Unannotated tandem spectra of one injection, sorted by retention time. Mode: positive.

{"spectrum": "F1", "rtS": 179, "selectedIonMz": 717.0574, "ions": [[700.1611, 100.0], [699.3386, 89.2], [708.3908, 81.2], [705.4400, 54.6], [681.5353, 36.7], [698.4584, 20.1], [682.4942, 16.8], [685.5024, 15.6], [697.3086, 13.8], [704.4999, 13.6]]}

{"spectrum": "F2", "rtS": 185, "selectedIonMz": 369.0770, "ions": [[369.0783, 100.0], [162.0382, 50.9], [261.0210, 46.6], [160.0423, 43.9], [161.0461, 23.0], [337.1016, 19.5], [275.0365, 16.6], [336.1086, 16.3], [219.0584, 15.7], [217.0637, 11.8]]}

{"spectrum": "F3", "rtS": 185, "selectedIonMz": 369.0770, "ions": [[161.9669, 100.0], [160.0177, 54.2], [161.0199, 36.1], [261.0351, 22.2], [208.0683, 21.2], [337.1400, 19.6], [209.0959, 11.3], [336.1478, 7.8], [234.0420, 6.4], [275.0066, 5.9]]}

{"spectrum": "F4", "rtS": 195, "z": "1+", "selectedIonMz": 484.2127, "ions": [[136.0614, 100.0], [268.1033, 61.1], [216.9896, 7.0], [133.0863, 4.3], [99.0434, 4.3], [171.1493, 3.5]]}

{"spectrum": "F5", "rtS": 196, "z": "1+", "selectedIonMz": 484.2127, "ions": [[268.0925, 100.0], [467.3922, 40.0], [466.5343, 38.4], [475.2910, 20.5], [475.9514, 15.1], [309.1787, 9.5], [449.3911, 6.2], [448.3215, 6.0], [267.2435, 5.9], [217.0977, 4.7]]}

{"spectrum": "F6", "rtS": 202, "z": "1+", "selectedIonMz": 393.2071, "ions": [[311.0397, 100.0], [228.9171, 55.6], [375.2880, 22.9], [333.1783, 21.1], [305.1974, 13.6], [335.2549, 13.4], [319.2387, 12.3], [384.8272, 12.3], [376.2928, 10.8], [261.1719, 10.2]]}

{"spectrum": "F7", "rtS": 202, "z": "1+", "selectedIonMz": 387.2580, "ions": [[255.1197, 100.0], [183.0624, 57.7], [195.0986, 29.4], [181.0831, 26.5], [197.0779, 25.0], [123.0413, 21.7], [137.0568, 15.3], [138.0651, 11.7], [179.1037, 10.9], [255.1577, 7.7]]}

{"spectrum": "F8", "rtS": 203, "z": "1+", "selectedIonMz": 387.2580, "ions": [[255.0649, 100.0], [182.9550, 35.0], [196.9878, 25.9], [195.0033, 24.5], [313.1778, 18.8], [181.0461, 15.3], [327.2247, 14.2], [305.0253, 12.7], [136.9885, 9.6], [306.0184, 7.6]]}

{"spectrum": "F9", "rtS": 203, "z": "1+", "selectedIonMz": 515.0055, "ions": [[186.9949, 100.0], [268.9979, 46.0], [104.9919, 31.2]]}

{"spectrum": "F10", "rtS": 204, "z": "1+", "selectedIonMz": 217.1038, "ions": [[199.0576, 100.0], [98.0408, 55.1], [138.0780, 46.6], [154.9989, 46.0], [187.0636, 45.4], [156.1712, 40.9], [173.0312, 39.4], [83.0229, 29.6], [172.0152, 27.3], [200.0956, 25.5]]}

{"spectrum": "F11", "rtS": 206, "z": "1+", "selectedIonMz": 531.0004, "ions": [[487.1001, 100.0], [513.0438, 99.4], [473.1981, 69.0], [514.3818, 62.6], [509.9643, 60.1], [443.3732, 55.7], [520.1155, 53.6], [239.2202, 49.8], [500.5312, 49.3], [517.1960, 43.8]]}

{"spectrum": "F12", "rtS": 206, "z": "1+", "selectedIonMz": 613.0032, "ions": [[358.1402, 100.0], [595.2079, 90.2], [569.0431, 69.3], [596.2562, 58.1], [356.1356, 49.6], [582.0831, 43.0], [594.1870, 35.0], [555.1122, 34.4], [604.2714, 28.2], [570.1868, 26.2]]}

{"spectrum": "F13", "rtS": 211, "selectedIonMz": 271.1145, "ions": [[271.1139, 100.0], [197.0777, 55.3], [213.0219, 26.9], [123.0408, 13.8], [137.0582, 13.1], [214.0050, 9.8], [128.9532, 8.8], [136.0613, 7.7], [140.1423, 7.1], [138.0688, 4.6]]}

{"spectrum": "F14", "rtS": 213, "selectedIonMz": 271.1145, "ions": [[197.0247, 100.0], [137.0489, 38.3], [253.1565, 34.2], [123.0430, 31.9], [225.1739, 17.8], [254.2866, 15.5], [139.9791, 9.7], [179.0312, 6.3], [262.1844, 6.0], [167.1163, 5.2]]}

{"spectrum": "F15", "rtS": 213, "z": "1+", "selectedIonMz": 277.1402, "ions": [[277.1402, 100.0], [164.9277, 16.8], [156.9474, 13.0], [248.9525, 6.7], [112.9582, 6.6], [133.8764, 6.0], [265.0714, 4.8]]}

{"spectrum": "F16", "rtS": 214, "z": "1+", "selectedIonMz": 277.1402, "ions": [[259.1230, 100.0], [156.9566, 38.3], [163.1652, 23.0], [235.0591, 21.8], [123.0860, 16.5], [231.1830, 16.1], [219.1038, 14.9], [260.1076, 14.8], [233.0520, 14.1], [217.0460, 13.6]]}

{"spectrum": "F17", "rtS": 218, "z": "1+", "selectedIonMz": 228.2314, "ions": [[211.1781, 100.0], [210.1581, 32.3], [193.1644, 27.8], [182.1148, 26.5], [102.1253, 19.7], [200.1731, 16.9], [113.1321, 16.3], [181.0704, 16.1], [208.1224, 12.6], [130.1478, 12.0]]}

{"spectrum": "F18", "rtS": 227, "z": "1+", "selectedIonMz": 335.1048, "ions": [[335.1084, 100.0], [216.9962, 43.0], [159.9873, 18.2], [203.0036, 14.2], [175.9743, 14.0], [317.1532, 12.6], [173.9993, 4.8], [289.0530, 4.5], [219.9623, 3.9], [127.9664, 1.5]]}

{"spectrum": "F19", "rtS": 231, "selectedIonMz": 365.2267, "ions": [[100.1117, 100.0], [335.1065, 35.6], [203.0530, 32.3], [257.1288, 21.2], [140.1417, 18.3], [325.2439, 17.2], [210.2457, 15.0]]}

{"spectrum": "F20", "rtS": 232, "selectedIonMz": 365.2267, "ions": [[347.2823, 100.0], [333.1534, 39.4], [266.2915, 32.0], [348.2924, 30.0], [335.2456, 23.0], [289.2405, 22.4], [322.1797, 19.4], [337.3068, 14.3], [203.0943, 11.8], [318.3190, 11.2]]}

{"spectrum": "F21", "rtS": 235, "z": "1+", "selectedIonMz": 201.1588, "ions": [[74.0244, 100.0], [138.0416, 65.9], [156.0625, 42.1], [168.0327, 24.5], [101.9767, 14.3], [123.0358, 13.3], [173.0698, 12.4], [183.0219, 11.7], [184.0424, 11.6], [171.0401, 9.4]]}

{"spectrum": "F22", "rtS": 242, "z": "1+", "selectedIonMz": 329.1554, "ions": [[255.1260, 100.0], [197.0673, 59.6], [183.0211, 55.8], [136.9940, 38.4], [181.0621, 27.0], [312.2236, 19.3], [311.2565, 16.9], [122.9666, 11.8], [253.0431, 10.9], [239.0939, 9.8]]}

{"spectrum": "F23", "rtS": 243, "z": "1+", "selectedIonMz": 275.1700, "ions": [[170.0887, 100.0], [130.0861, 74.8], [257.1572, 56.0], [169.0846, 27.5], [135.0013, 26.1], [240.1290, 25.2], [128.9522, 25.1], [222.7680, 21.8], [182.8100, 20.3], [229.1542, 19.5]]}

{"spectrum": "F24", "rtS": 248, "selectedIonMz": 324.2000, "ions": [[279.9459, 100.0], [239.0196, 94.6], [167.0829, 91.0], [118.9491, 89.6], [160.0301, 83.4]]}

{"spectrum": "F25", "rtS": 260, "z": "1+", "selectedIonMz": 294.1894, "ions": [[144.1015, 100.0], [236.1039, 68.5], [100.0751, 21.4], [133.0851, 10.0], [276.1946, 8.1], [123.0800, 8.0], [134.1055, 7.5], [126.0908, 7.5], [179.0730, 6.8], [143.8325, 6.7]]}

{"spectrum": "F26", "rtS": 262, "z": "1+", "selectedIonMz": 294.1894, "ions": [[236.0713, 100.0], [276.2100, 73.3], [277.2575, 35.6], [231.1530, 26.9], [210.0962, 23.6], [144.0153, 23.3], [123.0442, 22.0], [131.0729, 18.4], [220.1762, 15.7], [181.1496, 15.3]]}

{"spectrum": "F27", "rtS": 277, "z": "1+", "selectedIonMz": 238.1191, "ions": [[156.1380, 100.0], [238.1199, 61.6], [180.0780, 27.6], [98.0959, 18.9]]}

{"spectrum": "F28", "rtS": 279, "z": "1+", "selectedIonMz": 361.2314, "ions": [[343.1978, 100.0], [287.1790, 76.9], [269.1616, 73.9], [213.0197, 65.4], [210.9482, 59.6], [255.0631, 58.8], [271.1586, 55.6], [197.0660, 44.7], [155.0262, 41.1], [316.2211, 34.2]]}

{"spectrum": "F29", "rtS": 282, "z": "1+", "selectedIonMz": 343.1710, "ions": [[255.0855, 100.0], [197.0593, 34.1], [269.0816, 24.2], [183.0562, 16.4], [122.9628, 14.8], [180.9657, 14.7], [325.1978, 14.0], [211.0558, 12.3], [137.0597, 10.8], [195.1027, 7.5]]}

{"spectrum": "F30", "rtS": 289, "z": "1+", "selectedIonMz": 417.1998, "ions": [[197.0778, 100.0], [123.0413, 70.1], [329.1564, 53.1], [269.1345, 43.1], [255.1194, 40.2], [211.0933, 40.0], [137.0570, 33.1], [271.1145, 31.5], [343.1703, 25.5], [195.0987, 21.1]]}

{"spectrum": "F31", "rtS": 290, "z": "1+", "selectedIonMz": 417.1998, "ions": [[329.1321, 100.0], [211.0555, 46.0], [196.9939, 40.3], [343.1499, 39.6], [271.0612, 35.1], [399.2122, 31.9], [269.0984, 31.5], [255.1201, 28.5], [122.9342, 19.9], [385.0982, 17.3]]}

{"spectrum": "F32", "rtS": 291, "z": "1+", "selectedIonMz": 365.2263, "ions": [[320.2175, 100.0], [347.2364, 59.5], [307.1643, 20.1], [292.2712, 15.0], [305.2529, 13.2], [291.2486, 10.6], [277.2033, 8.6], [348.1552, 8.3], [333.2003, 6.8], [365.2291, 6.8]]}

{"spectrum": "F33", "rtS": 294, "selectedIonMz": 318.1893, "ions": [[300.1945, 100.0], [301.2795, 30.6], [130.0275, 19.9], [271.1103, 19.5], [113.0553, 13.8], [213.1429, 12.0], [254.9800, 10.4], [273.2161, 8.8], [156.9994, 8.3], [122.9938, 8.2]]}

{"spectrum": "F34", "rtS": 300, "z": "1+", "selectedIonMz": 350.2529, "ions": [[292.2593, 100.0], [332.1703, 43.1], [333.2239, 27.1], [290.0948, 11.0], [266.1245, 10.1], [319.3607, 8.3], [248.2180, 8.2], [293.2838, 7.7], [305.2716, 7.7], [276.1829, 7.0]]}

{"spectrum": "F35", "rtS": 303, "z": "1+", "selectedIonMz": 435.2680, "ions": [[389.2440, 100.0], [351.1902, 95.4], [417.2674, 43.2], [377.2958, 29.7], [403.2898, 29.6], [323.1132, 23.7], [361.3130, 17.9], [418.2943, 12.6], [211.0986, 12.5], [375.1810, 12.4]]}

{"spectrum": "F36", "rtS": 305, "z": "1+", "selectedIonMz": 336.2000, "ions": [[318.2029, 100.0], [226.1819, 97.1], [309.7988, 90.3], [323.0554, 88.0], [203.9552, 86.8], [136.9746, 83.8], [124.8632, 83.3]]}

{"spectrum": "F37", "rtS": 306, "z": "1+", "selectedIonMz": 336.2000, "ions": [[318.1954, 100.0], [319.2108, 46.3], [304.1895, 27.8], [204.1644, 22.5], [300.1282, 19.4], [273.2164, 18.6], [113.1463, 17.4], [278.1436, 17.4], [263.1201, 17.0], [280.1451, 16.2]]}

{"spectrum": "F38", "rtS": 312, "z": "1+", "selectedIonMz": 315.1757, "ions": [[239.0810, 100.0], [297.1815, 15.0], [283.1764, 9.5], [255.1998, 8.6], [285.1434, 3.6], [298.1924, 3.1]]}

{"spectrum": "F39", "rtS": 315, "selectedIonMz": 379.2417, "ions": [[334.2596, 100.0], [361.2969, 30.8], [292.2607, 24.1], [319.1876, 10.6], [291.2304, 7.5], [293.2692, 6.1], [362.2058, 5.5], [332.2894, 3.2]]}

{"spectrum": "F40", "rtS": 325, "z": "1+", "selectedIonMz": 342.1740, "ions": [[255.0934, 100.0], [324.2358, 40.2], [209.9953, 39.4], [183.0466, 32.6], [195.0109, 22.9], [325.2629, 22.5], [123.0521, 11.4], [181.0435, 10.7], [310.1420, 8.5], [284.1677, 7.5]]}

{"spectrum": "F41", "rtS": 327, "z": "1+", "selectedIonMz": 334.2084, "ions": [[316.3199, 100.0], [251.2340, 15.9], [260.2020, 11.4], [317.2706, 9.1], [293.2748, 8.9], [102.0253, 8.0], [302.1341, 6.3], [191.0364, 5.2], [169.2147, 4.3], [123.0736, 4.2]]}

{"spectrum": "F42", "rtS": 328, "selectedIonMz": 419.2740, "ions": [[320.2579, 100.0], [401.2103, 81.5], [292.2941, 49.9], [374.3945, 44.1], [275.1429, 43.1], [100.0348, 41.1], [361.2366, 34.5], [255.2166, 24.8], [345.3181, 19.2], [127.1018, 18.6]]}

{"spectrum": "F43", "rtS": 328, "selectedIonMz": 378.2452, "ions": [[360.2272, 100.0], [292.2011, 37.6], [332.2331, 7.8], [371.0341, 3.2]]}

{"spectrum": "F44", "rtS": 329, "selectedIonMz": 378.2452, "ions": [[292.2003, 100.0], [360.2391, 71.2], [361.1524, 19.7], [318.2103, 5.2], [291.2908, 4.9], [346.1616, 3.7], [320.2619, 3.4], [334.3405, 3.2], [113.0060, 3.0]]}

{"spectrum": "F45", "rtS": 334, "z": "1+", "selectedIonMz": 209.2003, "ions": [[191.0751, 100.0], [123.0031, 42.6], [148.9930, 38.5], [135.0680, 13.2], [163.0426, 13.1], [112.9852, 13.0], [151.0719, 9.1], [181.1034, 7.4], [153.0461, 7.1], [166.9987, 5.9]]}

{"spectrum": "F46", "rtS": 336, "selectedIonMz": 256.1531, "ions": [[238.1030, 100.0], [224.0943, 30.7], [239.1302, 21.4], [183.1178, 19.1], [168.9994, 19.0], [225.1509, 14.7], [182.0786, 13.8], [196.0475, 10.1], [128.0055, 7.2], [165.0624, 7.0]]}

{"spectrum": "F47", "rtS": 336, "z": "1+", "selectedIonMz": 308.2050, "ions": [[181.0833, 100.0], [221.1142, 81.6], [250.1398, 71.2], [224.9783, 32.6], [123.0409, 32.2], [266.9890, 27.1], [111.0435, 25.0], [276.9762, 21.3], [290.1723, 21.2], [290.2088, 20.3]]}

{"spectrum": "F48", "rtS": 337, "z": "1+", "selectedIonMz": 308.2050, "ions": [[290.1879, 100.0], [250.1376, 46.8], [221.1433, 26.5], [291.2620, 20.9], [276.2265, 18.8], [277.2988, 13.3], [262.2431, 12.2], [248.1890, 10.2], [261.2129, 9.9], [272.2452, 9.8]]}

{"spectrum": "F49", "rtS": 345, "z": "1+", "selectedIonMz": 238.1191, "ions": [[220.1318, 100.0], [156.0982, 77.3], [207.1735, 33.5], [196.0776, 33.0], [180.1330, 28.9], [221.1646, 26.3], [206.2522, 25.1], [192.1557, 24.2], [165.0795, 17.9], [179.1752, 14.7]]}

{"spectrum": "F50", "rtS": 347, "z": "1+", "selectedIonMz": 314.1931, "ions": [[296.1808, 100.0], [282.2310, 11.6], [267.1574, 11.5], [223.1239, 10.1], [130.0330, 9.9], [254.0457, 9.8], [297.1498, 9.8], [278.0161, 8.7], [241.1373, 8.2], [209.1462, 7.3]]}

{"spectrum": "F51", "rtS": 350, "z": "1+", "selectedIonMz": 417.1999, "ions": [[399.4188, 100.0], [329.2506, 96.4], [255.1926, 64.5], [211.0167, 55.2], [197.0458, 54.6], [271.1320, 48.1], [385.3019, 40.1], [269.2211, 31.7], [359.3293, 31.6], [314.2497, 29.8]]}

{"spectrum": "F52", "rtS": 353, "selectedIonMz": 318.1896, "ions": [[300.2888, 100.0], [282.2782, 54.2], [264.2681, 7.3], [95.0848, 4.7], [200.1276, 4.7], [109.1007, 4.2], [123.0798, 3.1], [130.0863, 3.0]]}

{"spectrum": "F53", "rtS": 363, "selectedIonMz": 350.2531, "ions": [[332.2382, 100.0], [318.1505, 34.0], [333.2614, 25.9], [263.1387, 25.5], [266.1563, 19.0], [319.1777, 16.9], [308.3107, 15.5], [290.0859, 13.5], [293.1193, 11.5], [292.1104, 11.3]]}

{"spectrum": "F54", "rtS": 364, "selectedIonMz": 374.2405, "ions": [[356.2676, 100.0], [291.1903, 55.1], [357.2175, 29.1], [338.2599, 13.9], [290.1894, 9.0], [287.1306, 8.6], [292.2382, 8.1], [300.2523, 8.1], [314.2236, 6.9], [242.1581, 6.2]]}

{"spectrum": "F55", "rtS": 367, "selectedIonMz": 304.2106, "ions": [[286.2253, 100.0], [287.1578, 52.9], [211.0536, 48.1], [269.2190, 31.3], [169.1275, 30.7], [251.2274, 19.1], [237.1210, 13.7], [124.9793, 12.1], [221.0908, 11.3], [185.1075, 10.4]]}

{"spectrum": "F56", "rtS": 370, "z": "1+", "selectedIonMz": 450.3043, "ions": [[392.2500, 100.0], [432.2720, 67.8], [433.1726, 21.2], [414.3371, 17.6], [292.2758, 12.7], [416.3800, 12.6], [418.3656, 10.5], [122.9818, 10.1], [373.9203, 8.9], [415.4277, 8.3]]}

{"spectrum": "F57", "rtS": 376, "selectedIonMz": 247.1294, "ions": [[229.1272, 100.0], [219.1589, 50.3], [201.0865, 30.0], [205.1967, 21.0], [149.0358, 19.4], [189.1712, 10.9], [191.1286, 10.1], [213.1455, 10.0], [187.1482, 9.6], [203.1336, 9.2]]}

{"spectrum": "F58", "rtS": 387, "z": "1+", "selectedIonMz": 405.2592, "ions": [[304.1652, 100.0], [388.1498, 78.8], [360.1682, 69.8], [347.2718, 68.6], [387.3590, 52.0], [345.1699, 33.4], [373.2442, 25.2], [292.1560, 24.9], [358.2326, 20.9], [306.3372, 17.3]]}

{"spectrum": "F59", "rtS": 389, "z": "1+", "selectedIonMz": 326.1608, "ions": [[308.2573, 100.0], [243.1093, 41.3], [219.0830, 32.7], [309.2400, 25.5], [210.1183, 21.9], [294.1954, 21.3], [239.1931, 20.6], [298.2886, 17.3], [122.9933, 14.5], [252.1396, 13.9]]}

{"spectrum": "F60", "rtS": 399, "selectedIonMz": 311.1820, "ions": [[251.1423, 100.0], [293.1557, 25.7], [138.9906, 21.9], [237.1259, 9.8], [275.2712, 6.3], [279.2782, 5.9], [193.1364, 4.7], [123.0550, 4.1], [253.1878, 3.5], [264.1796, 3.5]]}

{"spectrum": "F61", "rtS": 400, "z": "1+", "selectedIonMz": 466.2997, "ions": [[408.2486, 100.0], [466.3034, 39.5], [292.2021, 22.8], [113.0595, 20.2], [419.2953, 17.7], [128.9534, 11.3], [284.2956, 10.0], [373.2577, 9.0], [243.8525, 8.9], [317.1678, 8.8]]}

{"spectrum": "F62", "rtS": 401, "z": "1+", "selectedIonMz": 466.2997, "ions": [[408.2724, 100.0], [419.2921, 89.9], [449.1995, 68.0], [448.3407, 36.0], [407.4489, 10.3], [381.0887, 7.7], [431.2603, 7.6], [406.4053, 7.2], [365.2851, 7.1], [333.1220, 7.0]]}

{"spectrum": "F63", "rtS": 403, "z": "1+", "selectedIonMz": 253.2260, "ions": [[235.1318, 100.0], [193.0372, 25.9], [195.0925, 23.3], [217.2150, 22.9], [225.1615, 22.2], [123.0235, 21.4], [149.0095, 14.5], [236.1100, 13.5], [165.1491, 12.8], [221.1407, 12.1]]}

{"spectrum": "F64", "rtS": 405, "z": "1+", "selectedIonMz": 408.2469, "ions": [[292.1956, 100.0], [332.2643, 25.5], [360.2632, 12.9], [361.2538, 6.3]]}

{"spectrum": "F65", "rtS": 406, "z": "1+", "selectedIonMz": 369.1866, "ions": [[309.1581, 100.0], [197.0254, 28.4], [351.2119, 18.3], [237.0641, 14.8], [295.1460, 11.0], [183.0799, 10.2], [176.9953, 8.2], [181.0019, 5.7], [311.2003, 5.7], [337.2515, 5.3]]}

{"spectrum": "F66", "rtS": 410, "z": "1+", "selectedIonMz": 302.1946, "ions": [[284.2161, 100.0], [285.2279, 43.6], [268.2473, 25.6], [215.1590, 15.0], [270.1090, 14.5], [244.2562, 12.2], [255.2590, 11.5], [251.3120, 8.4], [197.1436, 7.8], [179.1709, 6.4]]}

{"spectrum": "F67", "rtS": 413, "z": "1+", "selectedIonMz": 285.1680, "ions": [[267.1664, 100.0], [167.0463, 28.4], [253.1234, 25.4], [268.1679, 22.6], [123.0674, 14.1], [225.1526, 13.7], [211.0388, 12.0], [229.1240, 10.8], [239.1235, 10.6], [121.0861, 9.9]]}

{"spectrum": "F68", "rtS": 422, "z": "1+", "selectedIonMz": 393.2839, "ions": [[377.2615, 100.0], [278.0945, 8.2], [306.0888, 6.7], [310.1211, 6.2], [193.0833, 4.8], [140.1432, 3.9]]}

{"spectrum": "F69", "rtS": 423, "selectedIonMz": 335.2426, "ions": [[293.1850, 100.0], [251.1230, 90.6], [186.1482, 67.5], [250.1189, 36.0], [277.1768, 32.3], [149.0586, 31.0], [317.2113, 19.5], [317.1704, 18.3], [203.0814, 16.2], [128.9526, 14.3]]}

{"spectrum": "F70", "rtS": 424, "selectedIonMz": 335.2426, "ions": [[317.1736, 100.0], [251.0340, 86.7], [293.2012, 51.5], [277.1673, 30.0], [186.0410, 27.7], [250.0655, 26.7], [233.1188, 25.4], [275.1006, 22.2], [307.1694, 16.4], [291.2305, 15.4]]}

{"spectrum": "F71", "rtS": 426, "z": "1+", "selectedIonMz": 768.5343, "ions": [[670.6347, 100.0], [393.3401, 81.9], [465.3327, 70.8], [751.5762, 37.7], [750.6268, 28.5], [485.3448, 28.1], [627.6418, 25.7], [708.2736, 19.1], [724.0491, 19.0], [684.3636, 18.7]]}

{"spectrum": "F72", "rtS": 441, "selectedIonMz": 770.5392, "ions": [[395.1904, 100.0], [394.1933, 95.9], [752.3468, 21.3], [753.5148, 18.7], [466.3279, 11.2], [465.3364, 11.1], [683.4973, 10.9], [726.7546, 10.8], [748.7936, 9.2], [504.3195, 9.0]]}

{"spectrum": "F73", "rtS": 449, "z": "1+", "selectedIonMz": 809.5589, "ions": [[434.1836, 100.0], [624.5413, 52.4], [625.7371, 42.0], [433.1895, 31.3], [723.6826, 31.0], [792.5297, 23.8], [207.9474, 22.0], [791.4422, 21.7], [603.6940, 20.0], [376.2402, 14.6]]}

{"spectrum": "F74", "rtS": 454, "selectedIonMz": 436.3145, "ions": [[377.2486, 100.0], [372.2710, 82.9], [419.2556, 55.5], [418.3846, 38.3], [378.2701, 37.2], [376.3041, 31.7], [404.3441, 13.1], [391.2923, 8.3], [392.4186, 7.1], [324.1590, 6.9]]}

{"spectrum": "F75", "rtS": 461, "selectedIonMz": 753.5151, "ions": [[377.2614, 100.0], [378.2643, 59.7], [376.2583, 53.4]]}

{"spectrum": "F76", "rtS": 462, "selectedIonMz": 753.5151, "ions": [[377.2855, 100.0], [376.3026, 62.0], [378.2669, 60.6]]}

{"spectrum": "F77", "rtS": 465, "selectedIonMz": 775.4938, "ions": [[399.2947, 100.0], [400.2858, 55.5], [398.3044, 53.6]]}

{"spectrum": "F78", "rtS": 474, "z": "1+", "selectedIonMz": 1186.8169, "ions": [[1102.4818, 100.0], [1099.4628, 85.1], [1101.5422, 74.4], [1156.0051, 47.9], [1060.5623, 40.5], [1179.3109, 39.4], [1104.5756, 37.7], [1047.5330, 37.4], [1115.6343, 30.5], [1100.4543, 29.7]]}

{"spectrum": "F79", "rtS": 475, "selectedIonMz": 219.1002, "ions": [[201.0892, 100.0], [191.0666, 86.8], [192.0257, 75.4], [134.9376, 31.6], [149.0684, 20.7], [56.9726, 19.3], [161.0256, 15.7], [176.9882, 14.4], [210.0806, 10.7], [173.0416, 10.2]]}

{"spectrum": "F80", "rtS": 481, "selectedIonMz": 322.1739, "ions": [[304.2306, 100.0], [172.1763, 77.9], [290.2314, 45.5], [171.1977, 35.4], [305.2244, 29.6], [248.2341, 17.6], [275.0865, 14.7], [262.1607, 14.1], [280.2851, 13.8], [263.1230, 12.2]]}

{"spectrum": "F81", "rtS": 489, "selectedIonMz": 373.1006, "ions": [[288.1700, 100.0], [289.1736, 25.8], [354.2170, 7.3], [313.1973, 3.1]]}

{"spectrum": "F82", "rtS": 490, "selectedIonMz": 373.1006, "ions": [[288.1548, 100.0], [289.1735, 45.7], [355.2706, 20.4], [354.2462, 17.4], [270.2076, 6.1], [313.1699, 5.2], [356.2561, 5.0], [341.2498, 4.0], [290.3051, 3.7]]}

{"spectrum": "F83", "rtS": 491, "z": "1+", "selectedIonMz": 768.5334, "ions": [[376.3011, 100.0], [751.5058, 86.4], [393.3732, 46.9], [485.3253, 16.5], [309.1893, 13.9], [505.1655, 7.8], [736.4966, 6.3], [683.4712, 5.1], [768.5284, 4.7], [555.3464, 3.6]]}

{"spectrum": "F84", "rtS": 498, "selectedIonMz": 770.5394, "ions": [[770.5493, 100.0], [395.3551, 27.9], [726.7775, 13.4], [486.2458, 10.8], [752.7712, 10.2], [711.5054, 9.1], [563.5844, 8.4], [753.6409, 7.6], [376.3686, 7.2], [508.4962, 7.0]]}

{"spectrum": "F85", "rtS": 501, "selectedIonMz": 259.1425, "ions": [[217.0085, 100.0], [203.0202, 48.9], [241.0866, 25.7], [149.0293, 12.9], [231.1843, 10.8], [240.2976, 8.8], [201.1867, 7.9], [215.1835, 7.3], [227.1995, 7.1], [137.0905, 4.9]]}

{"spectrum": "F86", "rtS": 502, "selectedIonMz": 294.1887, "ions": [[209.0771, 100.0], [210.0656, 80.0], [275.1437, 30.2], [276.1434, 23.7], [211.0777, 13.6], [219.0922, 8.2], [277.2123, 6.1], [262.1331, 5.1], [220.1512, 3.4]]}

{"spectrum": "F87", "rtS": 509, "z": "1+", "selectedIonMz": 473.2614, "ions": [[374.3124, 100.0], [455.3532, 35.8], [413.2439, 19.5], [456.2243, 16.0], [417.3438, 12.6], [441.3452, 9.1], [415.3200, 8.2], [357.2044, 7.3], [373.2497, 5.0], [323.2803, 4.9]]}

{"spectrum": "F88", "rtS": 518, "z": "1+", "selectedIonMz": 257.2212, "ions": [[225.1667, 100.0], [208.1179, 91.8], [210.1240, 68.8], [209.1197, 19.0], [227.1695, 16.4], [240.1555, 13.8], [173.0748, 8.8], [191.1035, 4.7], [226.1379, 4.6], [184.1365, 4.4]]}

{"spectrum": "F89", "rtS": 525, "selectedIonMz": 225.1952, "ions": [[208.1002, 100.0], [207.1093, 31.6], [197.1050, 12.3], [165.2011, 5.1], [151.0313, 4.8], [169.0892, 4.6], [189.1750, 4.6], [179.1123, 4.4], [167.1028, 4.0], [183.1427, 3.9]]}

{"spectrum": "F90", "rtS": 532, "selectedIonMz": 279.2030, "ions": [[221.1745, 100.0], [279.2049, 63.2], [247.1775, 40.3], [248.1854, 4.9], [249.1932, 4.3], [178.1197, 3.9], [192.1358, 3.5], [164.1042, 3.3]]}

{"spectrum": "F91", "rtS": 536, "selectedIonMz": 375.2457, "ions": [[293.1940, 100.0], [358.3608, 78.4], [302.2083, 51.1], [356.3213, 14.0], [209.1176, 11.5], [357.3029, 9.4], [290.1698, 8.4], [292.2888, 8.3], [291.2614, 7.8]]}

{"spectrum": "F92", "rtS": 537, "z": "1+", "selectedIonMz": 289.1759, "ions": [[271.1973, 100.0], [106.1279, 31.7], [257.1916, 27.7], [261.2350, 20.6], [229.2749, 13.3], [253.1752, 12.4], [233.1487, 12.0], [243.2577, 12.0], [148.9685, 10.5], [88.1077, 9.9]]}

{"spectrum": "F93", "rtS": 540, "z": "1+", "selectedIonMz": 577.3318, "ions": [[577.3242, 100.0], [415.2895, 60.4], [416.3584, 16.7], [517.3364, 13.8], [519.4029, 10.4], [560.2916, 10.4], [265.2661, 9.0], [559.4015, 8.7], [568.8568, 6.0], [184.9785, 5.5]]}

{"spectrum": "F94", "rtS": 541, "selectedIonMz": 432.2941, "ions": [[415.2365, 100.0], [414.2163, 27.4], [374.2969, 25.9], [320.9498, 19.8], [322.8703, 14.0], [398.3490, 9.3], [343.9284, 7.3], [372.2144, 6.9], [369.2299, 6.8], [387.4721, 6.0]]}

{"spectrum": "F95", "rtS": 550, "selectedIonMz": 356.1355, "ions": [[356.1362, 100.0], [299.1859, 16.1], [300.1889, 6.3], [320.1599, 5.1], [272.0790, 4.2], [338.2327, 0.9], [99.0799, 0.9], [123.0799, 0.8], [169.0838, 0.8], [103.0748, 0.7]]}

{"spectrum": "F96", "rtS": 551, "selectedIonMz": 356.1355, "ions": [[338.2102, 100.0], [320.1904, 65.3], [300.1766, 46.2], [299.2499, 40.3], [324.2869, 25.4], [339.2753, 22.3], [296.2214, 18.3], [297.2578, 13.8], [269.1487, 12.6], [225.0896, 12.5]]}

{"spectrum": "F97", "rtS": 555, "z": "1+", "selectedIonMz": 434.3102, "ions": [[416.4170, 100.0], [376.3116, 91.6], [417.3676, 19.9], [375.2564, 14.2], [323.0596, 12.2], [332.3192, 12.0], [402.2798, 8.9], [398.4283, 8.5], [361.2977, 7.6], [349.1145, 7.1]]}

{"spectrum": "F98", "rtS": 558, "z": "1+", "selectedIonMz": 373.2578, "ions": [[355.2655, 100.0], [356.2238, 33.6], [313.1787, 16.5], [341.3036, 12.6], [317.2690, 9.4], [316.3215, 8.7], [149.0267, 7.0], [289.2168, 6.9], [255.2161, 6.2], [327.4040, 5.7]]}

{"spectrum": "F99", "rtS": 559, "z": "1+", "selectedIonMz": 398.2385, "ions": [[380.3135, 100.0], [381.2931, 20.6], [338.3144, 19.8], [126.0752, 14.0], [366.2731, 13.7], [352.2960, 8.7], [123.0552, 7.5], [311.2061, 6.7], [351.2467, 6.1], [368.3984, 5.8]]}

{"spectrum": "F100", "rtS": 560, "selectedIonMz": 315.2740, "ions": [[297.1676, 100.0], [228.1357, 40.8], [187.0327, 32.4], [269.1918, 22.5], [283.0970, 14.9], [259.2150, 13.0], [279.2211, 12.6], [287.1971, 12.2], [298.2206, 11.0], [271.2821, 10.6]]}

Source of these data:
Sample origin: Homo sapiens
Mass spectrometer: LTQ Orbitrap Velos
Run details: time: 0 hours; method: lipidomics, positive mode; treatment: MERS-CoV delta35 mutant infection; material: Calu-3 2B4 cells
Dataset: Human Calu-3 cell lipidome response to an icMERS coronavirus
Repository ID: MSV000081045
